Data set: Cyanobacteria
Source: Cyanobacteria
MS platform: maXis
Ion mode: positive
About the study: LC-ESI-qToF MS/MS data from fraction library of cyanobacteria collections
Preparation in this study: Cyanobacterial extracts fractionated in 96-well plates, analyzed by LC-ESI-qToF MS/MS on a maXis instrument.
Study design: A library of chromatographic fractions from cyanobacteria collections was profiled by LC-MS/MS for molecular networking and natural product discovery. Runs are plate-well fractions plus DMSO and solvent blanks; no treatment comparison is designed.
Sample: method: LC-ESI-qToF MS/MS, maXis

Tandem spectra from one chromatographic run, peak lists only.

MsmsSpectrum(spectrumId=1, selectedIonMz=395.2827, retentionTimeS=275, peaks={211.188: 7, 224.961: 7, 259.844: 7, 299.264: 10, 300.269: 11, 317.275: 100, 318.282: 18, 319.280: 11, 333.242: 10, 359.294: 9, 360.303: 9, 367.438: 7, 393.294: 12, 393.344: 9})

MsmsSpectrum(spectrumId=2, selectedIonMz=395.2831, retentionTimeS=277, peaks={161.132: 6, 217.929: 6, 299.259: 8, 315.229: 8, 316.230: 6, 317.276: 100, 317.348: 6, 318.279: 21, 319.279: 6, 321.248: 6, 324.213: 6, 333.249: 9, 359.293: 16, 393.341: 12})

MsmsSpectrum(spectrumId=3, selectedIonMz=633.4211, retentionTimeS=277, peaks={73.990: 7, 159.069: 8, 262.047: 6, 269.229: 6, 317.276: 7, 319.225: 10, 321.251: 16, 339.263: 100, 339.316: 7, 340.268: 25, 341.271: 10, 361.313: 7, 414.133: 6, 425.405: 7})

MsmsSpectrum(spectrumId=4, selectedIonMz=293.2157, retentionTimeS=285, peaks={98.982: 11, 107.044: 10, 128.066: 11, 133.098: 12, 151.153: 10, 160.131: 24, 164.117: 22, 165.128: 15, 171.100: 11, 182.079: 11, 237.109: 10, 275.203: 10, 291.136: 10, 291.191: 100})

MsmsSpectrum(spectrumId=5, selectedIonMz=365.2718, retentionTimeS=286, peaks={141.091: 38, 213.047: 38, 231.088: 84, 282.127: 38, 286.318: 40, 289.149: 64, 299.079: 39, 313.140: 42, 320.238: 38, 322.961: 41, 352.923: 45, 362.233: 50, 363.185: 66, 363.247: 100})

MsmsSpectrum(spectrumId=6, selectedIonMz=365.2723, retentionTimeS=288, peaks={123.078: 45, 204.868: 28, 254.182: 28, 266.158: 29, 289.152: 100, 307.153: 30, 319.233: 30, 323.132: 27, 324.146: 27, 327.213: 38, 334.155: 32, 350.266: 32, 363.154: 37, 363.244: 41})

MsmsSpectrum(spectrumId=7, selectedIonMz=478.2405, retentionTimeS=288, peaks={144.049: 71, 156.891: 59, 211.887: 64, 334.217: 64, 338.224: 63, 341.140: 60, 341.181: 67, 358.196: 57, 415.254: 68, 437.295: 67, 448.209: 59, 475.235: 61, 475.699: 68, 476.209: 100})

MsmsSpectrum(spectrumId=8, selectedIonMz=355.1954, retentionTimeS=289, peaks={131.094: 11, 138.097: 10, 142.076: 9, 275.288: 10, 279.188: 18, 287.899: 10, 293.212: 11, 301.213: 17, 325.179: 100, 326.178: 15, 327.182: 13, 336.246: 12, 337.170: 13, 339.184: 9})

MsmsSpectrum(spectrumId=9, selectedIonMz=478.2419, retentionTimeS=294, peaks={162.089: 70, 197.106: 93, 215.106: 70, 273.857: 67, 302.151: 67, 330.172: 68, 366.150: 72, 418.217: 68, 434.192: 70, 437.753: 71, 449.504: 72, 459.283: 74, 463.134: 83, 476.298: 100})

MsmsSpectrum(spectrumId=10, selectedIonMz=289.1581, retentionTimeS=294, peaks={119.088: 82, 133.066: 71, 143.119: 59, 145.102: 59, 149.027: 81, 190.998: 62, 191.092: 71, 220.929: 100, 231.100: 85, 248.107: 65, 251.142: 65, 269.136: 96, 273.211: 71, 287.140: 60})

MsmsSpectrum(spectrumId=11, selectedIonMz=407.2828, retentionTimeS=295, peaks={159.117: 37, 177.061: 38, 178.063: 39, 179.039: 37, 206.092: 34, 230.112: 40, 240.100: 40, 285.715: 43, 325.164: 40, 367.130: 50, 372.223: 36, 387.218: 47, 388.204: 58, 405.233: 100})

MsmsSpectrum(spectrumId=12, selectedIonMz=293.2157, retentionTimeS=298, peaks={133.098: 5, 149.129: 7, 160.131: 11, 165.090: 5, 171.097: 5, 210.158: 4, 219.171: 31, 221.179: 5, 273.214: 7, 275.201: 39, 276.200: 8, 277.177: 4, 291.191: 100, 291.231: 4})

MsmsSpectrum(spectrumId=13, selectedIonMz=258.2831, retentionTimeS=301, peaks={105.067: 7, 127.076: 8, 137.092: 8, 148.998: 8, 188.083: 8, 195.105: 8, 203.117: 8, 207.177: 10, 211.120: 7, 235.072: 7, 241.163: 7, 256.262: 11, 256.298: 9, 258.279: 100})

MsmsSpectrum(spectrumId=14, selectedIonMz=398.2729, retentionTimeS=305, peaks={143.089: 5, 146.034: 6, 159.088: 4, 253.954: 5, 275.205: 5, 315.190: 6, 342.108: 7, 356.128: 5, 361.229: 7, 362.247: 5, 378.271: 5, 395.279: 16, 396.276: 6, 398.268: 100})

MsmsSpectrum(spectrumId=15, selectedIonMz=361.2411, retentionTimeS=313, peaks={50.078: 12, 133.100: 11, 145.109: 11, 213.163: 11, 214.094: 13, 215.176: 13, 275.197: 12, 294.331: 12, 298.174: 12, 314.232: 11, 315.195: 15, 346.265: 11, 347.284: 15, 359.220: 100})

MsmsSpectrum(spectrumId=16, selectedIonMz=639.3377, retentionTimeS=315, peaks={108.004: 18, 213.129: 19, 263.048: 16, 330.148: 100, 331.152: 34, 348.161: 61, 359.196: 17, 367.176: 21, 368.149: 18, 398.255: 31, 438.150: 17, 441.962: 20, 576.722: 17, 637.301: 22})

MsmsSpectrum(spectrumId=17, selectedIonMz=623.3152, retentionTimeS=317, peaks={154.082: 23, 229.126: 24, 242.286: 32, 244.027: 22, 268.127: 42, 316.132: 37, 318.150: 24, 330.146: 77, 332.160: 40, 348.160: 100, 349.162: 65, 459.228: 22, 467.901: 23, 560.085: 27})

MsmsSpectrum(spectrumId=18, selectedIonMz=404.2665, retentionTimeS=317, peaks={109.103: 100, 119.049: 58, 134.065: 62, 161.133: 59, 167.155: 53, 177.124: 54, 199.132: 53, 201.145: 52, 340.255: 71, 342.676: 59, 363.247: 67, 364.237: 68, 365.140: 55, 383.291: 52})

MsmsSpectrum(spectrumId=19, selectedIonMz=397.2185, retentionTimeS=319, peaks={152.987: 4, 187.148: 5, 215.065: 4, 220.109: 5, 315.189: 4, 319.226: 15, 320.229: 6, 321.182: 4, 343.236: 4, 354.193: 6, 361.234: 100, 362.237: 33, 363.239: 5, 397.216: 5})

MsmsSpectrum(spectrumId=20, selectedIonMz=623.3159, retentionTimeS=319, peaks={279.203: 47, 284.156: 43, 285.127: 44, 301.208: 42, 318.147: 100, 330.151: 89, 348.159: 78, 349.161: 48, 365.261: 41, 380.128: 72, 381.131: 54, 394.239: 41, 512.867: 42, 531.285: 47})

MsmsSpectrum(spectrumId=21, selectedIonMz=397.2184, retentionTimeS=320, peaks={105.070: 3, 154.979: 2, 161.137: 3, 276.191: 2, 310.082: 2, 319.221: 26, 320.224: 3, 343.214: 3, 361.233: 100, 362.236: 35, 363.241: 4, 364.168: 3, 369.329: 2, 395.298: 3})

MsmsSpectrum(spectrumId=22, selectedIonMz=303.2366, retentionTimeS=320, peaks={106.070: 6, 129.092: 7, 133.100: 8, 147.119: 6, 149.130: 11, 159.112: 9, 171.115: 7, 173.129: 10, 197.050: 7, 201.164: 7, 205.124: 6, 207.136: 6, 264.146: 6, 301.172: 100})

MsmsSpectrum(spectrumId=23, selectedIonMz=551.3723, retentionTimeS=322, peaks={251.128: 8, 263.130: 74, 264.134: 9, 279.191: 51, 280.194: 9, 281.142: 24, 282.142: 6, 293.208: 12, 295.157: 100, 296.160: 20, 299.150: 5, 313.167: 49, 314.171: 10, 331.176: 4})

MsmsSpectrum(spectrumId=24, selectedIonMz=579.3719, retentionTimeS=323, peaks={261.211: 6, 275.112: 8, 275.202: 7, 279.191: 66, 280.195: 66, 281.194: 9, 301.175: 34, 302.172: 8, 319.223: 71, 320.228: 100, 321.130: 18, 321.235: 30, 322.133: 7, 562.327: 8})

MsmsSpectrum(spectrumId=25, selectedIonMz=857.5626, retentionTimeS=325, peaks={301.055: 2, 301.174: 100, 302.176: 24, 303.174: 2, 341.207: 5, 558.376: 2, 579.360: 12, 580.363: 4})

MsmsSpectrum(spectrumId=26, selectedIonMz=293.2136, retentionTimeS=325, peaks={54.946: 32, 105.005: 25, 117.081: 30, 142.124: 38, 149.023: 32, 159.809: 28, 160.132: 100, 205.161: 29, 219.173: 40, 267.801: 27, 273.216: 44, 275.194: 28, 291.163: 34, 291.176: 29})

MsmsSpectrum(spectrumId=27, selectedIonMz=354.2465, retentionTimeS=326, peaks={97.112: 12, 131.002: 9, 150.093: 9, 223.147: 9, 232.091: 9, 245.067: 9, 252.111: 9, 275.199: 15, 279.105: 23, 279.193: 100, 290.189: 11, 311.132: 25, 329.135: 18, 335.212: 9})

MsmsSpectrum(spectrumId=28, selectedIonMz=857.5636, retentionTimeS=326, peaks={301.175: 100, 302.179: 25, 575.363: 2, 579.362: 8, 580.372: 4, 595.339: 2, 598.431: 4, 599.304: 3, 854.531: 2})

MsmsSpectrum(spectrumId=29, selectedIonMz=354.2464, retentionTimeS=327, peaks={105.075: 12, 107.086: 18, 157.097: 11, 165.034: 17, 206.109: 11, 237.790: 12, 275.199: 16, 279.193: 100, 280.193: 15, 297.113: 15, 311.134: 18, 321.211: 11, 328.158: 12, 329.146: 29})

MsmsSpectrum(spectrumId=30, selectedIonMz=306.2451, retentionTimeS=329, peaks={105.068: 67, 109.101: 89, 118.076: 81, 144.090: 65, 145.102: 100, 149.095: 73, 151.109: 70, 160.121: 84, 211.062: 70, 235.145: 70, 264.140: 73, 274.225: 78, 282.769: 86, 304.233: 76})
